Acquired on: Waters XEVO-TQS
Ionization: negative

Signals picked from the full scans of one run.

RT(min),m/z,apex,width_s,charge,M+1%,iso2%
8.98,284.182,1.5e6,32,-,-,-
8.98,305.308,9.5e5,21,-,-,-
8.98,120.930,9.3e5,21,-,-,-
9.02,172.596,3.5e6,66,-,-,-
9.02,154.862,3.1e6,53,-,-,-
9.02,154.542,3.0e6,16,-,-,-
9.02,173.236,2.9e6,16,-,-,-
9.02,294.873,2.5e6,18,-,-,-
9.02,197.244,2.2e6,8,-,-,-
9.02,154.990,2.1e6,58,-,-,-
9.02,120.802,1.7e6,21,-,-,-
9.02,232.583,1.6e6,16,-,-,-
9.02,232.647,1.5e6,26,-,-,-
9.07,172.532,2.3e6,47,-,-,-
9.07,140.521,2.2e6,45,-,-,-
9.07,155.054,1.8e6,71,-,-,-
9.07,197.180,1.8e6,18,-,-,-
9.07,205.247,1.6e6,26,-,-,-
9.07,295.065,1.3e6,32,-,-,-
9.07,121.058,1.2e6,18,-,-,-
9.07,124.195,1.2e6,24,-,-,-
9.11,94.936,6.8e6,84,-,-,-
9.11,172.980,4.0e6,55,-,-,-
9.11,173.172,2.7e6,29,-,-,-
9.11,232.775,1.7e6,37,-,-,-
9.11,233.031,1.5e6,26,-,-,-
9.11,293.081,1.5e6,71,-,-,-
9.11,340.901,1.1e6,16,-,-,-
9.15,94.616,4.8e6,134,-,-,-
9.15,95.256,4.0e6,100,-,-,-
9.15,172.852,3.8e6,74,-,-,-
9.15,174.773,1.6e6,45,-,-,-
9.15,207.424,1.4e6,18,-,-,-
9.15,265.105,1.3e6,24,-,-,-
9.20,196.860,2.1e6,29,-,-,-
9.20,140.585,1.9e6,40,-,-,-
9.20,312.798,1.6e6,53,-,-,-
9.20,209.024,1.3e6,32,-,-,-
9.20,233.224,1.3e6,21,-,-,-
9.20,194.363,1.3e6,34,-,-,-
9.24,206.207,2.5e6,82,-,-,-
9.24,450.878,2.1e6,26,-,-,-
9.24,292.825,1.8e6,37,-,-,-
9.24,264.849,1.4e6,18,-,-,-
9.24,173.300,1.2e6,32,-,-,-
9.29,294.809,1.6e6,40,-,-,-
9.29,256.398,1.4e6,37,-,-,-
9.29,264.913,1.3e6,16,-,-,-
9.29,292.569,1.1e6,32,-,-,-
9.33,95.064,6.5e6,92,-,-,-
9.33,94.808,6.0e6,111,-,-,-
9.33,94.488,4.0e6,142,-,-,-
9.33,154.798,2.5e6,11,-,-,-
9.33,206.271,2.3e6,16,-,-,-
9.33,154.606,2.3e6,61,-,-,-
9.33,197.116,1.9e6,18,-,-,-
9.33,124.131,1.9e6,29,-,-,-
9.33,295.001,1.2e6,26,-,-,-
9.37,95.192,5.5e6,50,-,-,-
9.37,95.320,2.4e6,71,-,-,-
9.37,134.887,1.1e6,21,-,-,-
9.37,135.015,1.0e6,13,-,-,-
9.42,94.424,3.5e6,66,-,-,-
9.42,233.160,1.6e6,21,-,-,-
9.42,124.195,1.5e6,24,-,-,-
9.42,216.578,1.5e6,18,-,-,-
9.42,115.360,1.5e6,34,-,-,-
9.42,141.289,1.4e6,34,-,-,-
9.42,294.425,1.1e6,13,-,-,-
9.46,119.329,2.3e6,29,-,-,-
9.46,155.118,1.7e6,42,-,-,-
9.46,207.808,1.4e6,26,-,-,-
9.51,119.265,2.1e6,53,-,-,-
9.51,294.745,1.4e6,16,-,-,-
9.51,632.476,1.3e6,13,-,-,-
9.51,264.721,1.2e6,47,-,-,-
9.55,94.680,6.3e6,95,-,-,-
9.55,212.289,2.9e6,16,-,-,-
9.55,118.881,2.9e6,58,-,-,-
9.55,118.625,1.8e6,105,-,-,-
9.55,76.625,1.7e6,32,-,-,-
9.55,154.670,1.4e6,24,-,-,-
9.55,116.320,1.4e6,45,-,-,-
9.59,94.552,5.0e6,71,-,-,-
9.59,119.201,2.4e6,55,-,-,-
9.59,327.138,1.2e6,24,-,-,-
9.64,95.000,7.4e6,84,-,-,-
9.64,95.128,6.6e6,108,-,-,-
9.64,173.044,3.2e6,100,-,-,-
9.64,76.945,1.6e6,82,-,-,-
9.64,252.877,1.5e6,21,-,-,-
9.68,119.137,2.5e6,100,-,-,-
9.68,76.753,1.8e6,24,-,-,-
9.68,340.773,1.3e6,24,-,-,-
9.68,268.818,1.2e6,26,-,-,-
9.73,94.872,7.0e6,113,-,-,-
9.73,77.201,2.1e6,95,-,-,-
9.73,269.010,1.9e6,13,-,-,-
9.73,265.233,1.3e6,29,-,-,-
9.73,293.145,1.2e6,21,-,-,-
9.77,197.052,1.8e6,24,-,-,-
9.77,118.561,1.5e6,58,-,-,-
9.77,216.514,1.3e6,21,-,-,-
9.81,77.137,2.3e6,37,-,-,-
9.81,227.270,1.7e6,42,-,-,-
9.81,268.754,1.5e6,13,-,-,-
9.81,312.542,1.5e6,50,-,-,-
9.86,77.009,2.4e6,58,-,-,-
9.86,158.896,1.7e6,29,-,-,-
9.86,212.609,1.5e6,24,-,-,-
9.90,312.734,1.9e6,18,-,-,-
9.90,214.658,1.8e6,18,-,-,-
9.90,313.182,1.7e6,34,-,-,-
9.90,134.823,1.3e6,24,-,-,-
9.94,76.753,1.8e6,24,-,-,-
9.94,312.670,1.6e6,32,-,-,-
9.94,123.363,1.3e6,16,-,-,-
9.99,124.131,1.7e6,11,-,-,-
9.99,158.703,1.6e6,18,-,-,-
9.99,266.769,1.5e6,29,-,-,-
10.03,269.202,2.8e6,55,-,-,-
10.03,178.422,2.1e6,63,-,-,-
10.03,265.233,1.9e6,18,-,-,-
10.03,312.862,1.8e6,26,-,-,-
10.03,241.162,1.8e6,45,-,-,-
10.03,214.978,1.7e6,13,-,-,-
10.03,264.721,1.6e6,32,-,-,-
10.03,340.901,1.4e6,29,-,-,-
10.08,125.988,3.6e6,29,-,-,-
10.08,280.789,1.8e6,29,-,-,-
10.12,179.703,2.1e6,32,-,-,-
10.12,116.320,2.1e6,21,-,-,-
10.12,212.929,1.8e6,45,-,-,-
10.12,241.034,1.3e6,37,-,-,-
10.16,326.882,2.2e6,50,-,-,-
10.16,451.838,2.0e6,32,-,-,-
10.16,264.977,1.7e6,16,-,-,-
10.16,141.289,1.4e6,29,-,-,-
10.16,297.818,1.3e6,26,-,-,-
10.21,326.561,2.4e6,58,-,-,-
10.21,297.626,2.2e6,29,-,-,-
10.21,172.596,1.4e6,26,-,-,-
10.25,125.476,2.3e6,50,-,-,-
10.25,252.941,2.2e6,40,-,-,-
10.25,76.561,2.2e6,34,-,-,-
10.25,420.727,1.8e6,34,-,-,-
10.30,150.445,2.8e6,63,-,-,-
10.30,340.645,2.6e6,16,-,-,-
10.30,172.980,2.5e6,24,-,-,-
10.30,313.246,2.4e6,61,-,-,-
10.30,158.896,2.2e6,69,-,-,-
10.30,452.094,2.0e6,24,-,-,-
10.30,452.286,1.7e6,32,-,-,-
10.30,172.660,1.5e6,16,-,-,-
10.34,159.024,3.7e6,24,-,-,-
10.34,284.694,2.6e6,71,-,-,-
10.34,180.343,2.6e6,32,-,-,-
10.34,281.045,2.5e6,63,-,-,-
10.34,147.115,2.5e6,50,-,-,-
10.34,269.138,2.1e6,61,-,-,-
10.34,76.881,2.1e6,82,-,-,-
10.34,161.008,2.0e6,26,-,-,-
10.34,253.133,2.0e6,26,-,-,-
10.34,264.913,1.8e6,45,-,-,-
10.38,227.398,3.0e6,45,-,-,-
10.38,297.690,2.9e6,26,-,-,-
10.38,452.158,2.4e6,53,-,-,-
10.38,313.182,1.9e6,50,-,-,-
10.38,341.157,1.8e6,45,-,-,-
10.43,266.897,2.8e6,29,-,-,-
10.43,180.151,2.7e6,71,-,-,-
10.43,340.965,2.2e6,37,-,-,-
10.43,77.073,2.1e6,32,-,-,-
10.43,312.798,2.1e6,58,-,-,-
10.43,253.390,1.2e6,16,-,-,-
10.47,451.902,3.3e6,45,-,-,-
10.47,179.895,2.7e6,177,-,-,-
10.47,269.394,2.3e6,13,-,-,-
10.47,241.290,1.8e6,34,-,-,-
10.52,158.575,2.3e6,29,-,-,-
10.52,340.709,2.2e6,32,-,-,-
10.52,326.818,2.1e6,61,-,-,-
10.52,298.138,2.0e6,11,-,-,-
10.52,452.350,1.9e6,24,-,-,-
10.52,267.154,1.8e6,26,-,-,-
10.52,151.469,1.7e6,21,-,-,-
10.52,179.831,1.6e6,45,-,-,-
10.56,241.098,3.3e6,29,-,-,-
10.56,267.025,3.0e6,74,-,-,-
10.56,146.987,2.9e6,74,-,-,-
10.56,240.970,2.8e6,113,-,-,-
10.56,451.710,2.3e6,32,-,-,-
10.56,285.015,1.9e6,21,-,-,-
10.56,576.340,1.7e6,18,-,-,-
10.56,126.180,1.4e6,24,-,-,-
10.60,118.945,3.9e6,58,-,-,-
10.60,158.832,3.5e6,16,-,-,-
10.60,119.073,2.9e6,98,-,-,-
10.60,341.029,2.8e6,55,-,-,-
10.60,296.474,2.7e6,58,-,-,-
